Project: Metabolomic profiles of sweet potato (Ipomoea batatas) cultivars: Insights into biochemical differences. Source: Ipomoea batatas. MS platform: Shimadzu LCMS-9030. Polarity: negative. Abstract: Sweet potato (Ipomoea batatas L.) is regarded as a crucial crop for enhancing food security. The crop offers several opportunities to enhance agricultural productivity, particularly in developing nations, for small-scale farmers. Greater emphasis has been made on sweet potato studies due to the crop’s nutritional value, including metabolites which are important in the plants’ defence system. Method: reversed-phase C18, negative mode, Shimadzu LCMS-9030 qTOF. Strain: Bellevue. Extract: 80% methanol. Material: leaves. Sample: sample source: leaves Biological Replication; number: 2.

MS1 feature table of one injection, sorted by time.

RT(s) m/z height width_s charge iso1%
381 765.3929 2.2e3 15 - -
381 722.4631 1.5e3 3 - -
381 724.0718 1.3e3 12 - -
381 726.3731 9.6e2 11 - -
381 722.0657 3.8e3 6 - -
381 723.0024 3.2e3 14 2 108
381 713.4854 2.1e3 3 - -
381 397.0504 1.8e3 4 - -
381 807.6232 1.2e3 2 - -
381 715.2977 9.2e2 4 - -
382 397.0433 1.9e3 4 - -
382 711.4796 1.8e3 6 - -
382 676.4833 1.8e3 1 - -
382 711.5185 1.3e3 5 - -
382 723.4796 2.0e3 2 - -
382 724.6112 1.3e3 4 - -
382 676.2590 1.5e3 1 - -
382 724.7000 1.3e3 4 1 35
382 717.2492 1.1e3 2 - -
382 718.0815 9.3e2 2 - -
382 857.3422 2.8e3 16 - -
382 808.4672 1.9e3 5 - -
382 724.4886 1.9e3 6 - -
382 676.5356 1.5e3 3 - -
382 717.9426 1.1e3 2 - -
382 789.5190 1.0e3 4 - -
382 445.2606 9.6e2 8 - -
383 724.5349 1.8e3 4 - -
383 808.4934 1.6e3 4 - -
383 724.5774 9.8e2 4 2 72
383 723.7945 2.8e3 6 - -
383 723.9712 1.8e3 7 - -
383 675.2487 1.5e3 5 - -
383 675.3005 1.4e3 3 - -
383 676.5550 1.3e3 3 - -
383 758.2844 9.1e2 15 - -
383 676.4950 1.8e3 2 1 30
383 721.2521 9.5e2 3 - -
383 676.5123 2.6e3 2 - -
383 711.5185 1.3e3 5 - -
383 858.3452 1.1e3 17 - -
383 712.4759 1.1e3 4 - -
384 721.8724 2.2e3 4 - -
384 724.2712 1.3e3 3 - -
384 841.3262 1.3e3 20 - -
384 808.4303 1.2e3 3 - -
384 721.7408 1.3e3 2 - -
384 713.4732 1.1e3 3 - -
384 675.5468 1.1e3 3 - -
384 806.1712 1.7e3 5 1 70
384 778.2891 1.6e3 17 - -
384 834.1674 1.1e3 4 - -
385 779.2844 1.6e3 18 1 43
385 721.6158 1.3e3 2 - -
385 726.2007 1.2e3 5 - -
385 808.4864 1.8e3 2 - -
385 721.7707 1.5e3 7 - -
385 808.4559 1.9e3 2 - -
385 723.7670 1.7e3 4 - -
385 722.2501 9.2e2 1 - -
385 724.2086 3.1e3 8 1 62
385 391.2606 1.1e3 5 - -
385 805.1694 2.5e3 5 - -
385 701.2845 1.2e3 7 - -
385 801.2273 9.5e2 6 - -
386 817.1896 1.2e3 6 - -
386 737.2447 9.0e2 6 - -
386 722.2877 2.0e3 2 - -
386 833.1645 1.4e3 5 - -
386 722.0132 1.1e3 3 - -
386 551.2538 1.1e3 1 - -
386 712.4983 1.0e3 2 - -
386 529.2936 1.9e3 7 1 26
386 721.7287 1.2e3 2 - -
386 675.4927 1.2e3 1 - -
387 627.2139 1.4e3 4 1 41
387 723.1622 1.6e3 1 - -
387 721.7881 1.2e3 1 - -
387 591.2591 1.1e3 7 - -
387 559.4561 2.1e3 1 - -
387 405.2764 1.8e3 6 - -
387 596.2813 1.4e3 5 - -
387 560.4643 3.1e3 1 - -
387 337.1431 1.8e3 3 - -
387 301.1661 1.5e3 3 - -
387 721.9427 1.5e3 1 - -
387 560.5720 1.1e3 1 - -
387 721.6274 1.1e3 2 - -
388 559.9723 1.3e3 1 - -
388 312.2054 2.2e3 5 - -
388 721.6533 1.6e3 2 - -
388 726.2106 9.6e2 2 - -
388 563.2542 1.7e3 7 - -
388 560.4222 2.2e3 6 - -
388 685.2895 2.0e3 6 1 46
388 551.4182 1.9e3 1 - -
388 721.4943 1.6e3 5 - -
388 561.7503 9.4e2 1 - -
389 560.6690 2.2e3 6 2 66
389 559.8765 3.2e3 3 - -
389 596.2309 1.1e3 15 - -
389 550.4483 9.8e2 1 - -
389 561.0356 2.7e3 6 - -
389 562.5367 1.3e3 5 - -
389 253.0928 1.2e3 5 - -
389 559.8114 3.9e3 5 3 63
389 561.0690 2.7e3 6 1 55
389 560.7538 2.6e3 6 2 50
389 643.2609 1.2e3 1 - -
389 723.1355 1.1e3 4 - -
389 549.5303 9.4e2 3 - -
389 562.5808 9.4e2 4 - -
390 559.6210 4.0e3 5 - -
390 561.0049 3.4e3 5 - -
390 560.6932 1.5e3 6 - -
390 560.3975 1.5e3 3 - -
390 559.6934 3.8e3 4 3 102
390 560.2787 3.2e3 6 3 67
390 559.9292 3.1e3 6 - -
390 560.2252 2.5e3 6 2 105
390 603.3397 2.4e3 7 - -
390 560.7809 2.0e3 6 1 51
390 722.4902 1.6e3 2 - -
390 560.9511 3.6e3 6 - -
390 560.2470 3.3e3 4 3 83
390 612.2885 3.2e3 14 - -
390 559.5288 3.0e3 13 - -
390 560.6423 2.5e3 4 2 88
390 551.4357 1.6e3 4 - -
390 561.5511 1.4e3 5 - -
390 625.2997 1.0e3 6 - -
390 562.9116 1.0e3 5 - -
390 560.8413 4.0e3 5 1 39
390 559.7813 3.3e3 6 3 136
390 560.1945 3.2e3 5 3 98
390 553.2887 2.6e3 14 - -
390 561.1064 2.3e3 5 1 57
390 577.2565 1.3e3 10 - -
390 564.3296 1.2e3 2 - -
390 556.5212 1.1e3 2 - -
390 561.6301 9.4e2 3 - -
390 560.8097 2.9e3 4 3 74
390 560.5569 2.4e3 6 3 159
390 550.3944 1.2e3 2 - -
390 513.4487 1.0e3 3 - -
391 779.4652 1.9e3 10 1 43
391 561.8964 1.5e3 5 - -
391 513.4307 1.3e3 1 - -
391 604.3434 9.0e2 7 - -
391 561.5182 1.4e3 6 - -
391 562.0667 1.3e3 6 - -
391 554.2884 1.0e3 15 - -
391 513.4146 9.4e2 4 - -
391 559.7250 2.5e3 5 - -
391 551.4050 1.6e3 5 - -
392 561.4057 2.0e3 6 - -
392 562.0372 1.6e3 5 - -
392 559.2172 1.4e3 2 - -
392 690.2362 1.1e3 7 - -
392 561.4284 2.3e3 9 - -
392 559.6642 2.2e3 2 - -
392 559.8824 1.5e3 3 - -
392 277.1539 1.8e3 3 - -
392 561.7269 1.2e3 3 - -
392 779.3036 1.5e3 6 - -
392 725.3108 1.0e3 3 - -
392 774.1806 2.9e3 5 - -
392 737.2253 2.7e3 6 1 65
392 559.5646 1.5e3 2 - -
392 563.0137 1.0e3 6 - -
392 725.2092 9.2e2 2 - -
393 630.3037 1.6e3 7 - -
393 542.2508 1.4e3 5 - -
393 724.2077 1.3e3 1 3 208
393 988.5802 1.1e3 3 - -
393 778.3034 1.1e3 4 - -
393 725.0218 1.1e3 2 - -
393 943.5335 9.9e2 4 - -
393 725.1754 9.5e2 4 - -
393 796.3151 3.3e3 5 - -
393 634.2469 1.8e3 7 1 49
393 740.3729 1.4e3 5 - -
393 724.3315 1.3e3 1 - -
394 364.2499 3.5e3 6 - -
394 773.3748 2.2e3 4 - -
394 564.3229 1.8e3 4 - -
394 724.2175 1.7e3 2 - -
394 777.3000 1.6e3 6 - -
394 596.2887 1.3e3 10 - -
394 781.3383 1.1e3 6 - -
394 723.6631 1.1e3 4 - -
394 724.0693 9.5e2 3 - -
394 724.4954 1.2e3 3 3 77
394 476.2699 9.8e2 7 - -
394 535.3137 2.4e3 3 1 30
394 297.2436 2.2e3 4 1 26
394 775.1810 1.7e3 5 - -
394 529.2931 1.6e3 6 - -
394 277.1505 1.4e3 2 - -
394 627.2128 1.1e3 4 - -
